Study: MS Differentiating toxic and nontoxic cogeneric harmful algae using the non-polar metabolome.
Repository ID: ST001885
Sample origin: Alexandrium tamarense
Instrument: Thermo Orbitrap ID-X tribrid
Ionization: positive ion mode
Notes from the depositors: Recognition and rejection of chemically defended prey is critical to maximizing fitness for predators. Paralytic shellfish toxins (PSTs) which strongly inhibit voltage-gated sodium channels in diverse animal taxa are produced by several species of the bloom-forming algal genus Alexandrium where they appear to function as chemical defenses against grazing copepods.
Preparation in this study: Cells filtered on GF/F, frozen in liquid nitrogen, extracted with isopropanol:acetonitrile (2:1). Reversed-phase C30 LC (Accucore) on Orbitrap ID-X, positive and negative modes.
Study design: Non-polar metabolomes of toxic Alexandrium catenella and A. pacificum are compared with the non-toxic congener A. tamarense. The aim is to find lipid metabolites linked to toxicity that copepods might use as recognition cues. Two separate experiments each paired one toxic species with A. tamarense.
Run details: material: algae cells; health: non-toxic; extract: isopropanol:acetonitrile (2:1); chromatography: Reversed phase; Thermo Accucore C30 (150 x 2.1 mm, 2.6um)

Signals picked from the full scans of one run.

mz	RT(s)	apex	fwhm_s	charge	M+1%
636.520	227	6.0e5	3	1	34
907.558	227	4.0e5	3	1	60
649.423	227	3.8e5	2	-	-
932.631	227	2.9e6	3	1	50
788.604	227	1.2e6	3	1	47
1433.045	227	1.2e6	2	1	88
611.467	227	1.2e6	3	1	39
834.564	227	8.4e5	3	1	63
1075.639	227	8.1e5	2	1	55
593.457	227	5.7e5	3	1	42
842.651	227	5.6e5	4	1	66
839.563	227	3.2e5	4	-	-
812.598	228	5.3e5	3	-	-
576.462	229	2.1e6	6	1	53
687.534	229	1.7e6	6	-	-
1854.255	230	9.1e5	3	-	-
173.448	230	2.3e6	4	-	-
200.277	230	6.9e5	6	-	-
800.335	230	6.2e5	4	-	-
200.276	230	5.8e5	8	-	-
173.449	231	2.9e6	7	-	-
1623.185	231	2.3e6	6	1	79
807.083	231	1.8e6	6	-	-
794.202	231	1.8e6	6	-	-
1611.692	231	1.3e6	3	1	66
808.098	231	1.0e6	6	-	-
1851.163	231	9.4e5	6	-	-
795.191	231	8.6e5	6	-	-
692.531	231	2.1e6	4	1	24
1501.171	231	1.1e6	3	-	-
1851.183	232	6.6e5	6	-	-
575.503	232	6.9e5	2	-	-
1609.185	233	2.0e6	6	1	92
1481.069	233	1.8e6	3	1	109
768.578	234	1.8e6	4	1	49
446.420	234	7.3e5	4	-	-
643.472	234	5.7e5	6	-	-
831.571	234	3.6e5	3	-	-
728.567	234	1.5e6	5	1	47
726.530	234	9.4e5	4	-	-
928.636	234	9.0e5	3	-	-
333.242	234	8.8e5	4	-	-
744.599	234	7.1e5	3	-	-
661.483	235	1.7e6	4	-	-
782.593	235	7.5e5	3	-	-
1545.098	235	7.2e5	3	-	-
1554.084	235	5.9e5	2	-	-
745.502	235	2.2e6	4	1	35
690.509	235	2.2e6	4	1	44
1343.940	235	8.7e5	3	1	64
727.534	235	7.1e5	3	-	-
790.560	235	6.4e5	4	1	52
940.515	235	4.5e5	3	-	-
768.562	236	1.6e6	5	1	48
767.483	236	9.7e5	4	1	64
937.568	236	6.1e5	5	-	-
832.606	236	3.1e5	3	-	-
772.630	236	2.1e6	4	1	51
618.476	236	7.5e5	4	1	50
705.520	236	7.2e5	4	1	66
726.588	237	1.2e6	4	1	55
858.645	237	1.1e6	6	1	61
1579.067	237	8.5e5	3	1	103
588.499	237	8.1e5	3	-	-
1626.127	237	3.8e5	3	1	149
773.518	237	3.6e5	3	-	-
862.604	238	2.6e6	4	1	46
1651.111	238	1.6e6	4	1	122
772.572	238	1.2e6	5	1	46
872.604	238	7.6e5	5	1	67
1656.067	238	6.8e5	3	1	96
904.651	238	5.0e5	4	-	-
844.593	238	4.7e5	4	1	62
987.601	239	1.2e6	4	1	56
861.510	239	7.4e5	5	1	49
802.583	239	6.0e5	2	1	71
924.693	239	5.1e5	8	1	61
644.492	239	4.6e5	4	1	36
471.404	239	3.7e5	4	-	-
488.431	239	3.2e5	3	-	-
953.563	239	7.6e5	5	1	47
516.462	239	5.4e5	4	-	-
1085.922	239	4.1e5	3	-	-
919.558	240	5.3e5	8	-	-
1241.985	240	4.9e5	3	1	59
774.549	240	4.9e5	4	1	45
734.557	240	3.5e5	3	-	-
469.484	240	1.9e6	5	1	33
562.504	240	6.8e5	3	1	36
794.578	240	6.3e5	5	1	54
483.500	240	4.7e5	5	-	-
682.541	240	4.5e5	9	-	-
762.781	240	3.6e5	6	1	57
447.428	241	2.4e6	4	1	25
498.536	241	1.7e6	3	1	30
941.527	241	1.6e6	4	1	78
815.724	241	1.4e6	6	1	60
936.991	241	1.3e6	3	1	65
871.868	241	1.1e6	4	1	46
522.597	241	7.3e5	4	1	37
1365.966	241	7.2e5	3	1	88
540.583	241	4.8e5	4	-	-
951.007	241	4.8e5	3	1	69
714.507	241	4.4e5	3	-	-
1296.307	241	3.4e5	4	1	98
786.588	241	3.0e6	5	1	52
654.509	241	2.4e6	5	1	55
860.588	241	2.1e6	4	1	60
1007.873	241	1.6e6	3	1	75
561.451	241	9.5e5	4	1	33
659.465	241	6.6e5	8	-	-
1640.143	241	5.2e5	3	1	119
702.507	241	5.0e5	4	1	25
985.891	242	9.3e5	4	1	66
656.525	242	6.1e5	6	1	53
1057.888	242	4.3e5	4	1	48
1193.893	242	4.1e5	3	1	90
1035.906	242	3.6e5	4	1	75
951.584	242	3.6e5	3	1	43
285.242	242	3.4e5	3	-	-
1143.877	242	7.8e5	4	1	72
606.509	242	6.5e5	6	1	44
761.561	242	6.2e5	8	-	-
842.650	242	6.0e5	4	1	69
543.441	242	5.2e5	4	1	42
845.586	243	1.3e6	6	1	51
633.449	243	1.2e6	5	1	41
754.583	243	1.2e6	4	1	38
852.635	243	1.2e6	4	1	53
1646.201	243	6.6e5	3	1	89
675.534	243	2.6e6	4	1	35
749.518	243	2.3e6	4	1	46
822.586	243	9.5e5	7	-	-
772.593	243	4.6e5	4	1	51
658.508	244	2.3e6	4	1	41
913.586	244	1.7e6	4	1	53
590.478	244	3.2e5	4	1	57
867.568	245	3.4e5	5	-	-
760.557	245	1.2e6	8	-	-
1194.818	245	1.1e6	4	1	94
752.604	245	1.1e6	4	1	52
1222.849	245	5.4e5	3	1	102
448.451	246	1.1e6	4	1	27
604.494	246	9.9e5	4	1	46
609.449	246	3.2e5	4	1	45
937.568	246	4.6e5	7	1	71
817.511	246	4.3e5	4	1	59
684.523	247	7.8e5	4	1	45
731.536	247	7.6e5	6	1	50
694.496	247	7.0e5	4	1	49
701.550	247	1.7e6	4	1	43
451.462	247	8.5e5	4	1	32
538.567	247	5.0e5	3	1	35
708.512	248	6.4e5	5	1	60
725.454	248	4.9e5	6	1	53
687.498	248	3.7e5	4	1	61
680.525	248	2.1e6	4	1	50
794.578	248	6.0e5	9	-	-
1395.971	248	4.0e5	4	1	87
780.562	249	1.6e6	3	1	63
437.345	249	4.3e5	21	-	-
716.525	249	3.3e5	4	1	45
686.484	249	3.2e5	4	-	-
631.513	250	2.2e6	9	1	23
949.569	250	1.1e6	4	1	55
838.571	250	6.5e5	4	1	56
814.619	250	2.7e6	5	1	57
635.465	250	1.6e6	8	1	40
778.547	250	8.1e5	4	1	46
659.544	250	4.1e5	9	1	29
936.621	250	4.1e5	4	1	54
978.668	250	3.6e5	3	1	54
800.528	251	1.3e6	4	1	49
764.523	251	5.6e5	3	1	38
891.563	251	5.2e5	4	1	61
602.514	251	3.6e5	7	1	43
790.538	251	2.6e6	5	1	50
930.645	252	4.9e5	4	1	73
425.447	252	3.1e6	5	1	31
512.551	252	1.6e6	4	1	43
526.567	252	9.1e5	4	1	45
602.478	252	6.3e5	6	1	29
1000.723	252	5.7e5	4	1	80
958.677	252	5.7e5	4	1	77
413.266	252	5.3e5	14	1	27
1014.739	252	4.2e5	4	1	69
826.619	253	1.8e6	5	1	50
788.565	253	1.0e6	4	1	33
628.494	253	8.6e5	6	1	49
633.449	253	4.2e5	4	1	41
748.572	253	3.1e5	4	1	58
764.544	254	1.4e6	6	1	46
658.541	255	1.0e6	8	-	-
786.624	255	1.5e6	5	1	55
1297.955	255	4.1e5	4	1	103
451.462	256	4.4e5	5	-	-
604.494	256	2.5e6	4	1	40
707.536	256	1.6e6	6	1	47
802.619	256	8.5e5	4	1	51
645.488	256	6.9e5	4	1	50
